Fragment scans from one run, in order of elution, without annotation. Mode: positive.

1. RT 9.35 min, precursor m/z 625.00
(179.1068 23);
(201.0466 11);
(235.1698 80);
(236.1730 12);
(246.1130 12);
(247.1202 11);
(262.1443 60);
(263.1490 10);
(277.1802 20);
(279.0940 11);
(313.2350 10);
(324.3265 18);
(326.3788 27);
(351.1304 55);
(352.1344 9);
(357.1476 100);
(358.1518 17);
(392.1573 13);
(410.1307 9);
(523.2525 11);
(611.3042 33);
(612.3092 10)

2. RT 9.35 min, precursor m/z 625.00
(179.1068 14);
(201.0467 10);
(235.1697 56);
(236.1730 9);
(246.1129 8);
(247.1211 8);
(262.1445 46);
(264.2331 8);
(277.1804 15);
(279.0941 10);
(324.3269 22);
(326.3787 46);
(327.3824 9);
(351.1306 57);
(352.1335 9);
(357.1473 100);
(358.1508 17);
(392.1576 15);
(410.1306 8);
(523.2515 13);
(611.3040 39);
(612.3090 11)

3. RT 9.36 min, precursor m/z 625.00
(179.1064 8);
(201.0468 12);
(235.1698 31);
(262.1450 27);
(264.2327 9);
(277.1799 9);
(279.0937 11);
(319.2244 7);
(324.3264 26);
(326.3782 54);
(327.3824 12);
(351.1303 57);
(352.1346 9);
(357.1472 100);
(358.1506 17);
(376.1800 7);
(392.1566 13);
(410.1301 8);
(415.2091 10);
(523.2513 15);
(611.3041 42);
(612.3079 12)

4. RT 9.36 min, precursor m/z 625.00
(201.0468 14);
(235.1702 17);
(262.1455 15);
(264.2325 8);
(279.0940 12);
(319.2249 7);
(324.3265 37);
(325.3302 7);
(326.3785 50);
(327.3819 10);
(351.1303 57);
(352.1343 9);
(357.1476 100);
(358.1511 17);
(369.3844 9);
(376.1790 7);
(392.1569 13);
(410.1302 8);
(415.2089 14);
(523.2521 18);
(611.3040 44);
(612.3079 13)

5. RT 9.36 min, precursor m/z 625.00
(84.9606 8);
(201.0471 15);
(235.1697 9);
(264.2332 9);
(270.3160 9);
(279.0933 15);
(319.2255 8);
(324.3261 52);
(325.3300 10);
(326.3779 40);
(327.3807 7);
(351.1302 59);
(352.1336 8);
(357.1470 100);
(358.1501 17);
(369.3834 16);
(392.1565 12);
(410.1293 8);
(415.2089 24);
(523.2512 17);
(611.3041 49);
(612.3078 14)

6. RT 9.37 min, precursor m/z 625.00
(84.9597 7);
(201.0467 12);
(264.2317 9);
(270.3155 11);
(279.0935 12);
(319.2251 7);
(324.3263 62);
(325.3297 14);
(326.3784 25);
(335.1533 7);
(351.1296 56);
(352.1333 8);
(357.1472 100);
(358.1496 16);
(369.3839 22);
(392.1570 12);
(410.1306 9);
(415.2096 35);
(416.2135 8);
(523.2510 13);
(611.3038 50);
(612.3069 13)

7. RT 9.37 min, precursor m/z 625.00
(84.9598 8);
(201.0466 14);
(264.2323 10);
(270.3160 15);
(276.2328 8);
(279.0941 15);
(324.3261 72);
(325.3294 14);
(326.3788 15);
(351.1298 53);
(352.1332 8);
(357.1475 100);
(358.1510 16);
(365.1376 8);
(369.3842 29);
(392.1569 12);
(415.2092 56);
(416.2128 12);
(433.1995 10);
(523.2513 11);
(611.3041 56);
(612.3074 15)

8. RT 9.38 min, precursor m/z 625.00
(84.9599 9);
(201.0469 13);
(251.1441 9);
(264.2323 11);
(270.3164 15);
(279.0936 13);
(319.2244 9);
(324.3261 76);
(325.3299 17);
(351.1304 57);
(357.1473 100);
(358.1504 15);
(365.1381 13);
(369.3841 31);
(392.1570 12);
(397.2195 8);
(415.2097 82);
(416.2129 19);
(433.1996 13);
(523.2513 9);
(611.3041 66);
(612.3080 19)

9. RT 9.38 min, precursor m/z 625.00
(84.9605 10);
(201.0469 15);
(251.1437 12);
(264.2330 12);
(270.3163 13);
(276.2333 10);
(279.0934 16);
(324.3264 70);
(325.3304 13);
(351.1305 55);
(352.1341 8);
(357.1473 97);
(358.1511 15);
(365.1369 16);
(369.3842 30);
(392.1569 11);
(397.2205 10);
(415.2094 100);
(416.2128 24);
(433.1987 15);
(611.3043 76);
(612.3075 22)

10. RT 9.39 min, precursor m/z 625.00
(84.9598 7);
(201.0471 14);
(251.1444 13);
(264.2334 10);
(279.0938 12);
(296.2564 8);
(319.2245 7);
(324.3264 50);
(325.3293 10);
(351.1307 44);
(357.1475 77);
(357.2607 8);
(358.1510 12);
(365.1364 17);
(369.3843 21);
(392.1577 9);
(397.2213 8);
(415.2095 100);
(416.2130 24);
(433.2000 13);
(611.3044 71);
(612.3077 22)

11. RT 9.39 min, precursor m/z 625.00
(84.9601 9);
(201.0470 15);
(251.1443 12);
(264.2330 11);
(279.0933 13);
(296.2559 12);
(319.2254 7);
(324.3263 40);
(351.1297 36);
(357.1472 72);
(357.2596 10);
(358.1507 10);
(365.1367 17);
(369.3845 16);
(392.1568 8);
(415.2093 100);
(416.2126 23);
(433.2003 11);
(451.2310 11);
(457.2199 8);
(611.3034 78);
(612.3065 22)

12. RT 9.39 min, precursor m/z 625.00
(84.9599 9);
(201.0465 16);
(251.1431 12);
(264.2318 11);
(276.2337 8);
(279.0937 17);
(296.2557 21);
(324.3262 36);
(351.1302 37);
(357.1471 68);
(357.2603 16);
(358.1514 10);
(365.1369 22);
(369.3847 14);
(392.1573 8);
(415.2092 100);
(416.2126 23);
(433.1971 8);
(451.2301 19);
(457.2203 13);
(611.3037 88);
(612.3073 27)

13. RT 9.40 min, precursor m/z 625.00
(84.9601 12);
(201.0468 17);
(251.1444 13);
(264.2325 12);
(276.2325 10);
(279.0946 18);
(296.2569 36);
(324.3270 30);
(351.1302 36);
(357.1476 68);
(357.2613 26);
(365.1366 24);
(369.3850 12);
(394.2014 11);
(415.2093 100);
(416.2123 22);
(438.1916 11);
(451.2307 35);
(457.2198 23);
(501.2476 12);
(611.3041 97);
(612.3073 27)

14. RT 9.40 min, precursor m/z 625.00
(84.9603 12);
(201.0466 22);
(251.1458 11);
(264.2332 13);
(276.2330 11);
(279.0935 20);
(296.2575 45);
(324.3258 23);
(351.1306 32);
(357.1474 61);
(357.2598 31);
(365.1361 25);
(394.1997 14);
(415.2094 87);
(416.2119 20);
(438.1892 13);
(451.2306 49);
(452.2349 11);
(457.2195 35);
(501.2467 12);
(611.3035 100);
(612.3074 29)

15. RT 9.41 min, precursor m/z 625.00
(84.9596 13);
(201.0472 19);
(264.2327 16);
(279.0941 20);
(296.2584 59);
(297.2610 11);
(324.3271 18);
(351.1302 26);
(357.1478 54);
(357.2609 34);
(365.1370 24);
(394.2005 20);
(394.3296 15);
(415.2095 82);
(416.2110 24);
(438.1902 18);
(451.2307 64);
(452.2348 14);
(457.2199 52);
(501.2457 13);
(611.3042 100);
(612.3076 29)

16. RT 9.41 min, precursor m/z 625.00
(84.9600 14);
(201.0463 21);
(264.2320 15);
(276.2334 13);
(279.0941 23);
(296.2586 75);
(324.3263 15);
(351.1305 22);
(357.1475 43);
(357.2607 31);
(365.1369 18);
(394.2016 27);
(394.3298 21);
(415.2093 82);
(416.2111 21);
(438.1905 22);
(451.2303 79);
(452.2345 16);
(457.2202 71);
(458.2234 15);
(611.3037 100);
(612.3076 29)

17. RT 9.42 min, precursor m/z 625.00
(84.9603 13);
(201.0465 17);
(264.2329 15);
(279.0944 18);
(296.2586 73);
(297.2617 12);
(324.3269 12);
(351.1306 16);
(357.1474 35);
(357.2611 21);
(365.1373 16);
(394.2014 25);
(394.3298 26);
(415.2097 68);
(416.2107 19);
(438.1903 24);
(451.2309 83);
(452.2343 16);
(457.2204 72);
(458.2253 16);
(611.3045 100);
(612.3089 28)

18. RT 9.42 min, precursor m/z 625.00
(84.9603 12);
(201.0466 18);
(264.2326 15);
(276.2323 12);
(279.0944 21);
(296.2580 75);
(297.2620 13);
(351.1317 13);
(357.1478 28);
(357.2626 15);
(394.2007 25);
(394.3298 26);
(401.2888 15);
(415.2093 64);
(416.2109 15);
(438.1895 25);
(451.2303 80);
(452.2346 16);
(457.2203 74);
(458.2240 17);
(611.3038 100);
(612.3085 30)

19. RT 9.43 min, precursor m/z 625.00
(84.9599 12);
(201.0467 23);
(264.2331 15);
(276.2325 11);
(279.0948 21);
(296.2583 72);
(297.2631 12);
(351.1292 10);
(357.1472 24);
(394.2015 27);
(394.3294 21);
(401.2877 15);
(415.2093 51);
(416.2094 14);
(432.1731 10);
(438.1895 25);
(451.2305 77);
(452.2355 15);
(457.2198 65);
(458.2229 13);
(611.3036 100);
(612.3083 29)

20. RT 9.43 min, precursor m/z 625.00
(84.9599 13);
(201.0465 17);
(264.2329 15);
(276.2330 11);
(279.0945 18);
(296.2582 65);
(297.2625 11);
(357.1482 22);
(394.2015 24);
(394.3302 17);
(401.2883 16);
(415.2104 38);
(416.2120 10);
(432.1749 9);
(433.1983 11);
(438.1893 21);
(451.2311 67);
(452.2355 14);
(457.2202 54);
(458.2244 11);
(611.3049 100);
(612.3082 29)

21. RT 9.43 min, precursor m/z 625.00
(84.9602 12);
(201.0471 22);
(264.2327 17);
(276.2323 11);
(279.0932 20);
(296.2579 59);
(319.2250 9);
(357.1470 21);
(394.2002 21);
(394.3293 11);
(401.2874 19);
(415.2089 26);
(427.2105 9);
(433.1980 16);
(438.1895 18);
(451.2305 60);
(452.2332 12);
(453.2436 11);
(457.2198 46);
(458.2219 10);
(611.3033 100);
(612.3071 29)

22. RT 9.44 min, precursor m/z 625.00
(84.9600 16);
(201.0470 20);
(264.2336 19);
(276.2326 14);
(279.0940 21);
(296.2578 52);
(319.2243 10);
(351.1302 11);
(357.1473 25);
(365.1371 16);
(394.2016 21);
(401.2869 25);
(415.2094 21);
(433.1994 27);
(438.1910 16);
(451.2309 54);
(452.2341 10);
(453.2462 16);
(457.2201 45);
(458.2225 10);
(611.3041 100);
(612.3083 27)

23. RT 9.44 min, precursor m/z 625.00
(84.9600 19);
(138.0658 14);
(201.0468 28);
(264.2333 22);
(276.2325 16);
(279.0944 27);
(296.2573 45);
(351.1307 12);
(357.1472 33);
(365.1368 27);
(394.2003 18);
(401.2878 39);
(415.2097 16);
(417.1661 13);
(433.1992 34);
(438.1898 14);
(451.2307 47);
(453.2451 20);
(457.2202 57);
(458.2238 13);
(611.3038 100);
(612.3080 29)

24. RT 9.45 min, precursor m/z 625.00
(84.9600 21);
(138.0652 15);
(201.0464 28);
(237.1107 13);
(264.2328 20);
(276.2330 17);
(279.0934 30);
(296.2560 33);
(319.2241 14);
(351.1306 19);
(357.1475 47);
(365.1368 36);
(394.2035 18);
(401.2867 52);
(417.1666 23);
(433.1982 42);
(451.2297 37);
(453.2462 23);
(457.2197 74);
(458.2222 16);
(611.3029 100);
(612.3082 30)

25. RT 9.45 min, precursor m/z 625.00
(84.9599 24);
(138.0655 18);
(201.0468 32);
(264.2333 25);
(276.2326 20);
(279.0936 36);
(296.2568 28);
(319.2246 18);
(351.1300 30);
(357.1475 69);
(365.1375 52);
(394.2053 17);
(401.2873 70);
(417.1658 31);
(423.2508 23);
(433.1988 51);
(451.2309 37);
(453.2469 29);
(457.2197 100);
(458.2226 21);
(611.3039 100);
(612.3079 28)

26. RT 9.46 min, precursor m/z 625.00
(84.9597 23);
(138.0658 16);
(201.0468 26);
(264.2326 27);
(276.2329 18);
(279.0943 31);
(296.2572 15);
(319.2245 18);
(322.3104 16);
(351.1297 47);
(357.1476 100);
(365.1366 50);
(401.2873 66);
(417.1658 37);
(423.2511 38);
(433.1981 44);
(451.2309 32);
(453.2446 24);
(457.2196 99);
(458.2232 21);
(611.3040 100);
(612.3079 26)

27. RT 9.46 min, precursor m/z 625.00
(84.9602 17);
(201.0469 24);
(264.2330 20);
(276.2330 15);
(279.0946 22);
(351.1297 47);
(357.1472 100);
(358.1505 15);
(365.1364 40);
(394.2093 13);
(401.2871 43);
(417.1663 31);
(419.2407 15);
(423.2508 35);
(433.2000 26);
(445.3133 14);
(451.2309 21);
(453.2464 17);
(457.2200 80);
(458.2231 18);
(611.3036 71);
(612.3079 21)

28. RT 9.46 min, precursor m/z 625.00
(84.9596 11);
(201.0475 21);
(244.1134 9);
(264.2328 14);
(276.2329 10);
(279.0937 19);
(351.1299 51);
(357.1472 100);
(358.1509 18);
(365.1362 28);
(401.2868 27);
(417.1648 20);
(419.2422 12);
(423.2511 31);
(433.1989 13);
(445.3134 13);
(451.2318 15);
(453.2457 13);
(457.2194 55);
(458.2229 12);
(611.3043 55);
(612.3067 15)

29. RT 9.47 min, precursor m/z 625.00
(84.9597 9);
(201.0471 14);
(264.2326 12);
(276.2325 10);
(279.0935 14);
(351.1299 55);
(352.1342 9);
(357.1478 100);
(358.1506 16);
(365.1370 16);
(392.1584 9);
(401.2877 15);
(417.1652 14);
(419.2413 8);
(423.2499 23);
(445.3133 12);
(451.2314 10);
(453.2472 9);
(457.2191 42);
(458.2233 9);
(611.3036 41);
(612.3093 11)

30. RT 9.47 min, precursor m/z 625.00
(84.9599 7);
(201.0469 15);
(264.2325 11);
(276.2332 9);
(279.0941 14);
(319.2246 6);
(335.1536 7);
(351.1300 57);
(352.1343 9);
(357.1472 100);
(358.1506 19);
(365.1371 12);
(392.1565 9);
(401.2876 7);
(417.1653 9);
(423.2505 16);
(445.3137 12);
(451.2307 7);
(457.2196 43);
(458.2221 8);
(611.3038 34);
(612.3080 10)

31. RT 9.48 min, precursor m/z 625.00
(84.9599 7);
(201.0468 12);
(264.2333 10);
(276.2332 8);
(279.0941 15);
(319.2246 6);
(335.1534 8);
(351.1306 58);
(352.1341 8);
(357.1474 100);
(358.1508 17);
(365.1373 6);
(392.1572 9);
(417.1678 6);
(423.2516 11);
(445.3142 12);
(451.2315 5);
(453.2481 6);
(457.2197 40);
(458.2230 9);
(611.3041 28);
(612.3073 7)

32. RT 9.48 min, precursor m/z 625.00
(84.9600 7);
(100.0763 5);
(201.0464 11);
(264.2321 9);
(276.2320 8);
(279.0944 12);
(335.1542 8);
(351.1302 58);
(352.1342 9);
(357.1473 100);
(358.1509 17);
(359.1476 5);
(376.1789 5);
(392.1584 9);
(410.1303 7);
(423.2501 6);
(445.3130 13);
(451.2347 6);
(457.2199 45);
(458.2239 9);
(611.3038 22);
(612.3083 6)

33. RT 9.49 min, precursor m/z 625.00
(84.9600 7);
(201.0468 12);
(264.2325 9);
(276.2325 8);
(279.0944 12);
(319.2234 4);
(335.1523 8);
(351.1308 60);
(352.1328 9);
(357.1473 100);
(358.1508 17);
(373.1220 5);
(376.1795 5);
(392.1573 9);
(410.1295 5);
(433.1999 5);
(445.3137 17);
(451.2325 6);
(457.2198 46);
(458.2238 10);
(611.3042 18);
(612.3096 5)

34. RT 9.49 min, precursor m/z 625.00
(84.9599 7);
(201.0472 13);
(264.2328 10);
(276.2328 8);
(279.0946 12);
(319.2262 5);
(335.1530 8);
(351.1304 59);
(352.1335 9);
(357.1472 100);
(358.1511 16);
(359.1468 5);
(373.1218 5);
(392.1570 9);
(410.1296 6);
(415.2112 5);
(433.1992 6);
(445.3137 20);
(451.2327 7);
(457.2198 42);
(458.2229 10);
(611.3050 15)

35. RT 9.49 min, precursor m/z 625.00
(84.9602 6);
(100.0759 5);
(201.0469 15);
(264.2318 9);
(276.2332 9);
(279.0936 15);
(319.2236 5);
(335.1531 8);
(351.1301 55);
(352.1347 10);
(357.1470 100);
(358.1509 16);
(376.1803 5);
(392.1567 9);
(410.1308 6);
(433.2001 6);
(445.3139 22);
(451.2311 9);
(457.2200 38);
(458.2237 8);
(489.3393 5);
(611.3031 12)

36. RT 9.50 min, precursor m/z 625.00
(84.9601 7);
(201.0470 13);
(264.2328 10);
(276.2332 10);
(279.0942 13);
(282.2227 6);
(319.2245 6);
(335.1530 8);
(351.1302 58);
(352.1345 9);
(357.1475 100);
(358.1514 18);
(392.1571 9);
(410.1307 6);
(433.1995 6);
(445.3142 24);
(451.2312 12);
(457.2198 29);
(458.2242 6);
(463.2682 8);
(489.3396 7);
(611.3038 11)

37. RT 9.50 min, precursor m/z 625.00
(84.9598 8);
(201.0467 16);
(264.2327 11);
(276.2327 9);
(279.0938 16);
(282.2232 7);
(319.2242 6);
(335.1540 7);
(351.1304 54);
(352.1338 9);
(357.1469 100);
(358.1508 18);
(361.2345 9);
(392.1572 9);
(410.1308 6);
(445.3133 18);
(451.2298 13);
(457.2214 23);
(463.2669 12);
(489.3404 9);
(539.2836 10);
(611.3036 11)

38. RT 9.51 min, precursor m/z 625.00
(84.9600 7);
(201.0464 14);
(264.2325 10);
(276.2321 9);
(279.0936 15);
(282.2222 7);
(319.2249 6);
(335.1525 7);
(351.1300 54);
(352.1336 8);
(357.1470 100);
(358.1501 16);
(361.2345 16);
(392.1565 8);
(445.3124 15);
(451.2303 12);
(452.2419 5);
(457.2195 17);
(463.2664 15);
(489.3386 10);
(539.2827 13);
(611.3045 11)

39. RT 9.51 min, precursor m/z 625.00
(84.9598 9);
(100.0762 6);
(201.0472 16);
(264.2327 11);
(276.2328 11);
(279.0935 15);
(282.2228 7);
(319.2251 7);
(335.1550 7);
(351.1297 55);
(352.1328 8);
(357.1472 100);
(358.1509 15);
(361.2346 31);
(392.1562 8);
(445.3130 11);
(451.2298 14);
(457.2199 16);
(463.2666 15);
(489.3385 13);
(539.2819 14);
(611.3041 11)

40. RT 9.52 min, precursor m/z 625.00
(84.9598 9);
(201.0467 16);
(264.2328 13);
(276.2331 11);
(279.0934 19);
(282.2232 8);
(319.2249 9);
(335.1522 8);
(351.1296 55);
(352.1332 8);
(357.1467 100);
(358.1510 16);
(361.2345 49);
(362.2388 9);
(392.1567 9);
(451.2303 12);
(457.2196 23);
(463.2668 17);
(489.3385 18);
(513.2465 8);
(539.2822 18);
(611.3030 13)

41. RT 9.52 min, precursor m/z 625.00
(84.9601 11);
(100.0763 7);
(201.0468 18);
(264.2324 13);
(276.2331 11);
(279.0942 18);
(319.2246 8);
(351.1301 52);
(357.1473 100);
(358.1507 17);
(361.2347 66);
(362.2391 13);
(392.1562 7);
(451.2298 11);
(453.2456 8);
(457.2201 32);
(458.2244 7);
(463.2667 13);
(489.3391 22);
(513.2453 9);
(539.2828 20);
(611.3034 13)

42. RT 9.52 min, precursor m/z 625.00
(84.9599 12);
(201.0466 21);
(264.2329 14);
(276.2328 13);
(279.0934 17);
(319.2244 10);
(351.1301 52);
(357.1469 100);
(358.1501 16);
(361.2349 81);
(362.2379 15);
(392.1563 9);
(451.2306 11);
(453.2475 10);
(457.2197 46);
(458.2233 10);
(463.2660 10);
(489.3394 27);
(513.2458 10);
(533.3655 8);
(539.2827 18);
(611.3049 14)

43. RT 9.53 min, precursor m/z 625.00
(84.9598 13);
(98.9618 8);
(100.0762 10);
(201.0462 19);
(264.2322 14);
(276.2330 13);
(279.0938 20);
(319.2245 11);
(351.1300 47);
(357.1471 100);
(358.1500 16);
(361.2346 83);
(362.2379 15);
(451.2311 14);
(453.2466 12);
(457.2193 61);
(458.2248 15);
(489.3385 30);
(513.2471 10);
(533.3642 11);
(539.2817 20);
(611.3052 16)

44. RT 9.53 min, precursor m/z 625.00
(84.9599 14);
(98.9624 8);
(201.0468 22);
(264.2333 16);
(276.2334 15);
(279.0934 22);
(319.2238 11);
(321.2401 8);
(351.1304 47);
(357.1472 100);
(358.1516 15);
(361.2346 75);
(362.2393 13);
(451.2318 15);
(453.2454 14);
(457.2195 73);
(458.2235 16);
(489.3394 33);
(513.2487 9);
(533.3668 17);
(539.2828 25);
(611.3031 14)

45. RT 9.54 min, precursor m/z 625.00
(84.9607 19);
(201.0470 24);
(264.2325 18);
(276.2327 15);
(279.0941 24);
(319.2246 16);
(351.1301 49);
(357.1471 100);
(358.1512 16);
(361.2352 62);
(362.2391 10);
(381.1886 9);
(417.1673 11);
(451.2298 19);
(453.2460 15);
(457.2195 89);
(458.2238 20);
(489.3392 30);
(507.2909 9);
(533.3652 19);
(539.2822 33);
(611.3062 14)

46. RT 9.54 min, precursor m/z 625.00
(84.9597 18);
(201.0467 26);
(264.2328 20);
(276.2326 18);
(279.0936 30);
(319.2249 16);
(321.2409 11);
(351.1299 48);
(357.1472 100);
(358.1511 16);
(361.2352 39);
(381.1879 21);
(417.1639 23);
(451.2298 24);
(453.2456 15);
(457.2194 90);
(458.2230 22);
(489.3398 25);
(507.2932 17);
(533.3661 25);
(539.2831 41);
(611.3036 13)

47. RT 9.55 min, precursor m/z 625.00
(84.9595 24);
(201.0471 34);
(264.2311 25);
(276.2331 21);
(279.0939 33);
(319.2249 20);
(335.1260 20);
(351.1306 46);
(357.1469 100);
(361.2348 29);
(381.1888 43);
(415.2091 17);
(417.1650 54);
(419.1639 16);
(451.2305 32);
(453.2451 18);
(457.2195 95);
(458.2237 20);
(489.3391 18);
(507.2940 32);
(533.3649 35);
(539.2820 61)

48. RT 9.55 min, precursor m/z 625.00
(84.9599 26);
(91.0545 20);
(201.0473 38);
(244.1121 19);
(264.2332 26);
(276.2336 23);
(279.0936 32);
(319.2244 23);
(335.1266 40);
(351.1306 42);
(357.1470 100);
(381.1877 82);
(415.2091 31);
(417.1651 96);
(419.1630 31);
(451.2289 31);
(457.2205 89);
(458.2234 20);
(507.2935 41);
(533.3671 51);
(539.2831 78);
(577.3937 20)

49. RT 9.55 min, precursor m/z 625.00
(84.9596 19);
(91.0544 18);
(201.0466 27);
(264.2334 19);
(279.0939 33);
(319.2250 17);
(327.1417 17);
(335.1255 40);
(351.1309 25);
(357.1467 64);
(381.1880 85);
(405.2609 27);
(415.2095 41);
(417.1644 100);
(418.1689 17);
(419.1633 33);
(451.2299 30);
(457.2199 53);
(507.2913 28);
(533.3646 35);
(539.2822 57);
(577.3926 18)

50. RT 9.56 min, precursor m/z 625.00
(84.9602 16);
(91.0546 17);
(201.0463 24);
(244.1121 17);
(264.2320 15);
(279.0936 29);
(327.1411 18);
(335.1252 37);
(351.1313 18);
(357.1468 44);
(381.1884 87);
(405.2611 53);
(415.2086 45);
(417.1655 100);
(418.1695 18);
(419.1631 33);
(451.2299 23);
(457.2191 30);
(507.2937 19);
(533.3654 31);
(539.2822 52);
(577.3911 17)

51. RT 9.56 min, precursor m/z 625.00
(84.9595 17);
(91.0546 17);
(201.0469 22);
(244.1127 19);
(264.2325 15);
(279.0940 21);
(327.1414 18);
(335.1251 41);
(357.1465 37);
(381.1883 91);
(405.2610 88);
(406.2648 18);
(415.2085 57);
(417.1644 100);
(418.1678 19);
(419.1624 34);
(451.2303 25);
(457.2190 26);
(515.2625 18);
(533.3640 24);
(539.2816 45);
(577.3912 19)

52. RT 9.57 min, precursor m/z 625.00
(91.0542 12);
(201.0464 17);
(244.1120 12);
(279.0938 17);
(311.2948 25);
(327.1412 12);
(335.1254 28);
(357.1467 23);
(381.1879 61);
(405.2607 100);
(406.2636 22);
(415.2086 51);
(416.2121 11);
(417.1648 68);
(418.1678 12);
(419.1628 24);
(451.2285 19);
(457.2197 12);
(515.2604 23);
(533.3637 12);
(539.2819 33);
(577.3916 15)

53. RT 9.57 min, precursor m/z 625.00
(84.9602 7);
(91.0544 8);
(201.0470 10);
(244.1119 8);
(264.2325 8);
(279.0940 12);
(311.2943 59);
(312.2977 12);
(319.2240 8);
(335.1261 17);
(357.1473 16);
(381.1881 36);
(405.2610 100);
(406.2644 22);
(415.2083 39);
(417.1652 40);
(419.1632 14);
(430.3890 18);
(451.2294 18);
(515.2608 26);
(539.2825 21);
(577.3916 11)

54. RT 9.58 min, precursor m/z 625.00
(84.9602 6);
(201.0471 8);
(279.0948 9);
(311.2946 100);
(312.2983 21);
(319.2240 7);
(335.1259 9);
(357.1474 10);
(381.1881 18);
(405.2609 89);
(406.2640 18);
(415.2094 27);
(416.2132 6);
(417.1653 21);
(419.1624 7);
(430.3891 31);
(431.3928 8);
(451.2304 13);
(515.2612 27);
(516.2656 6);
(539.2817 13);
(577.3917 10)

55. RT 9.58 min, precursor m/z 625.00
(201.0464 4);
(279.0939 5);
(311.2945 100);
(312.2981 21);
(319.2239 4);
(357.1464 5);
(381.1878 6);
(405.2609 54);
(406.2648 12);
(415.2085 12);
(417.1650 7);
(427.2082 5);
(430.3888 31);
(431.3930 8);
(451.2304 7);
(515.2614 19);
(516.2659 5);
(539.2828 8);
(577.3916 5);
(621.4191 4)

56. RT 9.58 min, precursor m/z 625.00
(311.2945 100);
(312.2981 20);
(405.2610 38);
(406.2646 8);
(415.2086 7);
(427.2088 6);
(430.3892 30);
(431.3921 8);
(451.2314 5);
(515.2615 16);
(516.2657 4);
(539.2815 6);
(577.3929 4)

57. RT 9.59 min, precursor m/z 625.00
(311.2946 100);
(312.2979 21);
(405.2609 27);
(406.2643 6);
(415.2094 5);
(427.2091 11);
(430.3893 31);
(431.3927 8);
(515.2615 14);
(539.2817 5)

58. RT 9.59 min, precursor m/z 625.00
(311.2945 100);
(312.2979 21);
(405.2613 21);
(406.2650 4);
(415.2087 5);
(421.2326 9);
(427.2090 21);
(428.2128 5);
(430.3893 32);
(431.3919 8);
(515.2613 13);
(539.2816 6);
(621.4166 4)

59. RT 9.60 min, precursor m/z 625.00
(201.0466 5);
(279.0938 5);
(311.2942 100);
(312.2980 21);
(319.2238 5);
(321.1431 6);
(405.2609 17);
(415.2097 6);
(421.2327 26);
(422.2363 5);
(427.2093 45);
(428.2125 10);
(430.3890 31);
(431.3928 8);
(449.2868 7);
(515.2612 14);
(539.2827 8);
(621.4176 6)

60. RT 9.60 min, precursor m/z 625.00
(84.9602 7);
(146.9816 8);
(201.0470 8);
(246.1278 6);
(276.2329 5);
(279.0937 8);
(311.2943 100);
(312.2974 20);
(319.2249 8);
(321.1436 16);
(405.2609 14);
(415.2089 12);
(421.2324 70);
(422.2356 13);
(427.2088 96);
(428.2124 21);
(430.3894 31);
(431.3924 8);
(449.2874 23);
(515.2610 17);
(539.2821 12);
(621.4179 9)

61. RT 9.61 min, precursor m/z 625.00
(146.9816 11);
(201.0470 8);
(221.0550 6);
(246.1282 5);
(279.0927 7);
(311.2946 53);
(312.2981 10);
(319.2240 7);
(321.1440 22);
(394.3305 7);
(405.2614 6);
(415.2089 15);
(421.2321 98);
(422.2362 18);
(427.2089 100);
(428.2126 23);
(430.3896 16);
(449.2869 36);
(450.2902 8);
(515.2613 14);
(539.2823 11);
(621.4167 8)

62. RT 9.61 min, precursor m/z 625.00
(146.9815 12);
(199.0728 4);
(201.0466 5);
(221.0545 6);
(279.0948 5);
(281.1548 4);
(311.2947 21);
(319.2229 5);
(321.1436 23);
(394.3289 8);
(415.2084 17);
(421.2321 100);
(422.2357 18);
(427.2085 80);
(428.2120 19);
(430.3888 7);
(449.2871 44);
(450.2910 11);
(515.2610 13);
(539.2819 9);
(621.4172 5)

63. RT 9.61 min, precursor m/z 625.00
(146.9819 12);
(199.0734 4);
(201.0475 4);
(221.0552 6);
(279.0936 4);
(311.2947 10);
(321.1436 23);
(394.3295 9);
(415.2088 18);
(416.2123 4);
(421.2321 100);
(422.2356 18);
(427.2088 67);
(428.2127 15);
(449.2869 52);
(450.2905 13);
(515.2610 12);
(539.2825 8)

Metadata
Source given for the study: cover crops
Material: root exudate
Method: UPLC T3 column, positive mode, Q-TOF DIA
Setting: hydroponic
Project: CoverCrop RootExudates LCMS/MS DIA
MassIVE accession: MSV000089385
